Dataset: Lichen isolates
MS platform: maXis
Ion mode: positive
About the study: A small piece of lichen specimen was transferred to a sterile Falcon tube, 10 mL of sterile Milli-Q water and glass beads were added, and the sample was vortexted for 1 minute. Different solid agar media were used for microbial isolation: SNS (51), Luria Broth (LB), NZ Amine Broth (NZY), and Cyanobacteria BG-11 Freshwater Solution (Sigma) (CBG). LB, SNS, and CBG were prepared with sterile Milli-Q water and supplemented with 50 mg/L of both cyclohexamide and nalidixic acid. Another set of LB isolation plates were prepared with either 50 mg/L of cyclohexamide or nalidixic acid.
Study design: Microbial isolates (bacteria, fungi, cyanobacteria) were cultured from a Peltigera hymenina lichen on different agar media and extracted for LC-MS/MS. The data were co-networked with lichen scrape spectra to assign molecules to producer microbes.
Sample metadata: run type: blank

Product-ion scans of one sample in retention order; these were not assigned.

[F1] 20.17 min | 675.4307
421.3527 <1.000>
673.6053 <0.967>
321.3237 <0.836>
657.6428 <0.713>
539.4161 <0.549>
478.5562 <0.533>
658.6351 <0.524>
672.9515 <0.492>
394.3277 <0.484>
258.7981 <0.459>
286.1428 <0.451>
400.3380 <0.451>
428.3158 <0.451>
455.3720 <0.451>

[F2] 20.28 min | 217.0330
172.1295 <1.000>
181.1370 <0.396>
190.1405 <0.391>
187.8606 <0.339>
163.1220 <0.318>
84.0774 <0.307>
109.0699 <0.307>
142.9381 <0.302>
152.9418 <0.302>
214.1450 <0.292>
192.1375 <0.281>
154.1210 <0.271>
179.0488 <0.271>
148.0199 <0.266>

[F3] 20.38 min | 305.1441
280.8712 <1.000>
208.8783 <0.775>
251.9093 <0.613>
262.8549 <0.577>
172.8650 <0.559>
197.8909 <0.550>
284.0424 <0.541>
211.8620 <0.505>
266.8286 <0.505>
237.9869 <0.496>
303.2342 <0.496>
202.9284 <0.477>
161.8738 <0.469>
246.8836 <0.469>

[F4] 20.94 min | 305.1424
263.9075 <1.000>
285.8297 <0.632>
254.9034 <0.620>
286.9245 <0.620>
72.0681 <0.563>
256.9061 <0.540>
272.7226 <0.540>
201.8666 <0.529>
281.8697 <0.517>
194.1429 <0.483>
229.0638 <0.483>
233.8722 <0.483>
268.0883 <0.483>
247.0494 <0.471>
